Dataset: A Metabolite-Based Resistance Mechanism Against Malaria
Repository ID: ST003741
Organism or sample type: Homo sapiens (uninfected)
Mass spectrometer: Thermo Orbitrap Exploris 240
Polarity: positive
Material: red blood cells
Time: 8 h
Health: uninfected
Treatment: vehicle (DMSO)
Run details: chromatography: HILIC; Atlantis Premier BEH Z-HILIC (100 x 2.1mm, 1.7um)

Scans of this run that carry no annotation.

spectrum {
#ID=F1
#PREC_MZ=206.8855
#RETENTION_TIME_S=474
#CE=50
54.7100 = 83
95.8816 = 81
122.9250 = 94
138.2347 = 100
}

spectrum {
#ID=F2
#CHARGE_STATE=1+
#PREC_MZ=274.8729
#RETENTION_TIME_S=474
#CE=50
53.8313 = 21
122.9248 = 100
131.8849 = 26
}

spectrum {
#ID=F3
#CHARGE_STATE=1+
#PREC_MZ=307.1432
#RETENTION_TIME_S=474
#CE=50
60.9947 = 94
71.8887 = 90
98.9134 = 79
185.0376 = 90
239.0973 = 100
303.0201 = 86
304.6658 = 77
}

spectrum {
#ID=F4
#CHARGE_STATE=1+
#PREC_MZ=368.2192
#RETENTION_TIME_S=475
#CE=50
56.4555 = 83
87.4516 = 86
132.1706 = 87
136.6268 = 100
191.2576 = 93
241.8183 = 91
321.4305 = 84
}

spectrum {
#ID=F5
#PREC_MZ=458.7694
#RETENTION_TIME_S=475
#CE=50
74.5624 = 44
81.3730 = 44
97.1626 = 50
103.8286 = 45
122.9248 = 100
169.5478 = 53
186.5858 = 45
238.4703 = 45
}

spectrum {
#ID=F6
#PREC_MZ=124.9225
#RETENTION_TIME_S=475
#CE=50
40.9613 = 100
107.0602 = 75
}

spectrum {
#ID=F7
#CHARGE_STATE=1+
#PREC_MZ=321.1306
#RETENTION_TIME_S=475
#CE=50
58.9970 = 91
78.9461 = 100
90.4736 = 93
105.0935 = 88
109.4410 = 83
110.4274 = 84
121.1897 = 89
312.5357 = 86
}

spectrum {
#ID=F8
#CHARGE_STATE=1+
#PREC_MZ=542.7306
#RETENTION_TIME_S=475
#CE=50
57.8420 = 27
92.3099 = 37
101.1001 = 30
121.7616 = 31
122.9244 = 100
206.8870 = 64
}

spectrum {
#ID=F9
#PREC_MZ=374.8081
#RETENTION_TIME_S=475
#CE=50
54.7017 = 100
103.6792 = 78
115.6885 = 83
134.9156 = 86
}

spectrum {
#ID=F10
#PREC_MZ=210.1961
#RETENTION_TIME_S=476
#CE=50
67.8580 = 59
75.8412 = 54
111.4828 = 61
135.2160 = 67
139.1229 = 100
}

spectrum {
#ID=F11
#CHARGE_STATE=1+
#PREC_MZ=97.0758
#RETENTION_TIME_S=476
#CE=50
41.3216 = 9
97.0759 = 100
}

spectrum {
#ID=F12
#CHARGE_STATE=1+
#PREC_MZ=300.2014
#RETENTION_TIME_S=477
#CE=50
53.2141 = 81
85.8429 = 74
127.0814 = 87
128.8794 = 78
207.4326 = 75
227.0510 = 100
}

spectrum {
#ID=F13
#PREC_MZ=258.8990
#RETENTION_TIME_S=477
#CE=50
65.0667 = 78
94.8906 = 100
173.0329 = 85
216.0349 = 82
}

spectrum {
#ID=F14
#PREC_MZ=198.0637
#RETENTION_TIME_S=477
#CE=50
51.2224 = 89
99.2090 = 81
99.9569 = 92
173.4280 = 100
176.0777 = 91
}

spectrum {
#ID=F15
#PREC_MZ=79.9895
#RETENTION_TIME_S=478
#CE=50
47.6749 = 97
48.8598 = 87
49.4313 = 92
53.8732 = 100
}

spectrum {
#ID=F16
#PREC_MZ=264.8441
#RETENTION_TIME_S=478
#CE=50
54.5384 = 67
61.2283 = 81
64.5102 = 69
66.3122 = 65
68.2872 = 66
96.3011 = 70
112.8962 = 100
126.6507 = 71
221.2155 = 68
247.3986 = 65
}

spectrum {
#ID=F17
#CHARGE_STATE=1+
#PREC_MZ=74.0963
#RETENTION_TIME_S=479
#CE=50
46.0651 = 10
74.0964 = 100
}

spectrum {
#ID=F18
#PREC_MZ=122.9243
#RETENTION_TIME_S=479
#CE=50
63.0168 = 21
76.0941 = 100
80.0494 = 40
}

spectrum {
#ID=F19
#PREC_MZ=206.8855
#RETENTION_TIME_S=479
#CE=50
61.7954 = 68
65.0559 = 68
83.4118 = 70
121.9004 = 68
122.9257 = 100
188.6868 = 82
}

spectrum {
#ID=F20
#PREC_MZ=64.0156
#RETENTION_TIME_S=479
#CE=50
41.8245 = 82
42.1431 = 78
42.6294 = 83
43.6971 = 98
45.0256 = 87
45.9346 = 79
46.1321 = 78
46.9887 = 100
47.5455 = 77
47.7569 = 80
48.0525 = 82
48.9389 = 72
49.7482 = 80
50.6628 = 90
53.1370 = 80
53.3897 = 82
54.0409 = 91
54.0692 = 84
54.5849 = 94
55.1374 = 83
57.6059 = 85
58.9659 = 87
60.0319 = 94
61.7106 = 80
61.8363 = 75
}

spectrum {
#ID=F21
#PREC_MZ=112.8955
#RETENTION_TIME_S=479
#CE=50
42.0337 = 21
44.0494 = 24
70.0651 = 100
96.0808 = 98
112.8957 = 15
}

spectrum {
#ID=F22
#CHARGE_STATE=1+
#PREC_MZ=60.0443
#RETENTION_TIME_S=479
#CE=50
42.0337 = 2
43.0178 = 31
60.0443 = 100
}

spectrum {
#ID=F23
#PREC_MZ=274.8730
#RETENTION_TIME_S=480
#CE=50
81.2351 = 40
117.9264 = 42
122.9247 = 100
}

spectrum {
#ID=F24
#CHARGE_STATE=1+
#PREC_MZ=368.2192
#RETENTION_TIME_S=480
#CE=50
55.2422 = 65
84.9880 = 79
96.3714 = 69
137.5562 = 84
144.4999 = 66
206.7216 = 100
}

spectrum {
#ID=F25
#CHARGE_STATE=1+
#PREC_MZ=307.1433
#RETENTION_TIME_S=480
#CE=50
96.9592 = 34
113.8927 = 38
187.0535 = 68
261.1378 = 100
}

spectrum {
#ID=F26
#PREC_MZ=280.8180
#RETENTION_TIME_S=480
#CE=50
73.0268 = 79
86.8324 = 94
101.8773 = 100
271.6694 = 89
}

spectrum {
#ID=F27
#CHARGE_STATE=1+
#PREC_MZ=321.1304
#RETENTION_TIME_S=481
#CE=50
55.9874 = 85
208.8051 = 91
295.8548 = 92
304.8044 = 100
}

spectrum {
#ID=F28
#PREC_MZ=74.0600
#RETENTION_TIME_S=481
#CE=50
46.0651 = 100
74.0602 = 9
}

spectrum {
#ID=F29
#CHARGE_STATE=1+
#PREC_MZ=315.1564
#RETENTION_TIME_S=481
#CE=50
50.3946 = 74
94.2671 = 80
111.7264 = 86
113.3294 = 80
122.1248 = 85
235.6006 = 100
295.8268 = 91
}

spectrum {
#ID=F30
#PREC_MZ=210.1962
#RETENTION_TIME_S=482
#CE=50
71.6322 = 60
102.3228 = 57
139.1237 = 100
181.3082 = 64
}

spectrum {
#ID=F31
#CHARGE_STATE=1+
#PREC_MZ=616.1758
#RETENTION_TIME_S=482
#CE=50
176.9761 = 18
356.2550 = 15
375.4565 = 15
487.8486 = 15
497.1423 = 28
498.1528 = 83
557.1640 = 69
614.4141 = 18
616.1716 = 100
}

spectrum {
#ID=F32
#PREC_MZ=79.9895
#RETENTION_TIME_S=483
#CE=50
60.5228 = 100
72.2665 = 100
75.0407 = 98
}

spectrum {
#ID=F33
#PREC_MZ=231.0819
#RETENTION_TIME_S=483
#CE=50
54.0253 = 63
84.0805 = 100
197.8207 = 66
}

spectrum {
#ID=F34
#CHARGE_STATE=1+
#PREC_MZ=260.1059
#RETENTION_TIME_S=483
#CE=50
57.5462 = 38
118.2199 = 43
141.3235 = 33
142.0198 = 65
201.0925 = 100
}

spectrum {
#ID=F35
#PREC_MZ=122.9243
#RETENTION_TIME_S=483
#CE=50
76.0942 = 100
80.0495 = 64
96.0453 = 33
}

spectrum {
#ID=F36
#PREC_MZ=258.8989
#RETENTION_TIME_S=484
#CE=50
70.0803 = 69
128.9960 = 95
183.0426 = 88
185.0593 = 100
}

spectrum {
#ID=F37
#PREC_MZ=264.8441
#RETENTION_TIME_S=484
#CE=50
94.7381 = 61
104.4179 = 65
106.0729 = 64
112.8955 = 100
}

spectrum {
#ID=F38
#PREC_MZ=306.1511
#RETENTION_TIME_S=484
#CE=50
52.7767 = 73
90.7023 = 64
209.3489 = 69
260.1443 = 100
}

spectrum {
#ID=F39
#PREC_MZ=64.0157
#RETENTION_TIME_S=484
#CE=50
46.8248 = 100
60.0872 = 100
}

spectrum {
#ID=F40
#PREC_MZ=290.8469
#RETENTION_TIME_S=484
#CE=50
54.0175 = 79
56.9339 = 100
59.1932 = 84
69.4130 = 96
88.2929 = 88
93.6520 = 83
103.5034 = 84
118.1724 = 88
157.2992 = 85
}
